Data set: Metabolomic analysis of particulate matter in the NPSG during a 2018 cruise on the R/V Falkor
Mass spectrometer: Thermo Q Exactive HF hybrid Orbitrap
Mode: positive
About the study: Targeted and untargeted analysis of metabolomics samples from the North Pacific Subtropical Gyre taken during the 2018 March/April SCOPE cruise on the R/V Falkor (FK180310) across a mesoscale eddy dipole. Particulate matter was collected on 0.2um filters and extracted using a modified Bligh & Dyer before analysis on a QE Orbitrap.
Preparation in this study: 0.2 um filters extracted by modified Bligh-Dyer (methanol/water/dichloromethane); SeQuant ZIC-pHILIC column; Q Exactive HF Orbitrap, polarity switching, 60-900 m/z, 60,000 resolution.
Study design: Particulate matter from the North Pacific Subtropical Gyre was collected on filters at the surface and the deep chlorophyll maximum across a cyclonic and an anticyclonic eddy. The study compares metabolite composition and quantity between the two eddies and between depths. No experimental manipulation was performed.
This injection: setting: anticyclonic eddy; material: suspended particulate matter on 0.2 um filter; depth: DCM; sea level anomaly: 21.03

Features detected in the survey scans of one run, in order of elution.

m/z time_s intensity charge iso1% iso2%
140.047 585 8.7e4 - - -
133.101 585 6.5e4 - - -
283.283 585 5.0e4 - - -
243.017 585 4.2e4 - - -
138.028 586 1.2e5 - - -
250.111 586 1.2e5 - - -
81.071 586 7.8e4 - - -
311.186 586 5.0e4 - - -
110.027 586 4.7e4 - - -
313.165 586 4.6e4 - - -
187.144 586 4.4e4 - - -
149.060 586 4.4e4 - - -
228.160 586 4.1e4 - - -
124.038 587 2.4e5 - - -
146.093 587 1.6e5 - - -
212.128 587 9.7e4 - - -
89.072 587 7.1e4 - - -
207.138 587 5.2e4 - - -
226.108 587 4.5e4 - - -
122.689 587 4.3e4 - - -
240.998 587 4.0e4 - - -
290.160 588 1.8e5 - - -
141.139 588 6.5e4 - - -
211.044 588 6.0e4 - - -
173.081 588 6.0e4 - - -
203.092 588 5.3e4 - - -
438.999 588 5.0e4 - - -
126.035 588 5.0e4 - - -
157.029 588 4.9e4 - - -
259.009 588 4.7e4 - - -
378.249 588 4.3e4 - - -
216.006 589 7.8e4 - - -
218.103 589 5.4e4 - - -
245.139 589 4.9e4 - - -
157.980 589 4.3e4 - - -
191.107 589 4.3e4 - - -
226.180 590 4.8e4 - - -
89.108 590 4.4e4 - - -
210.052 591 9.0e4 - - -
121.065 591 7.0e4 - - -
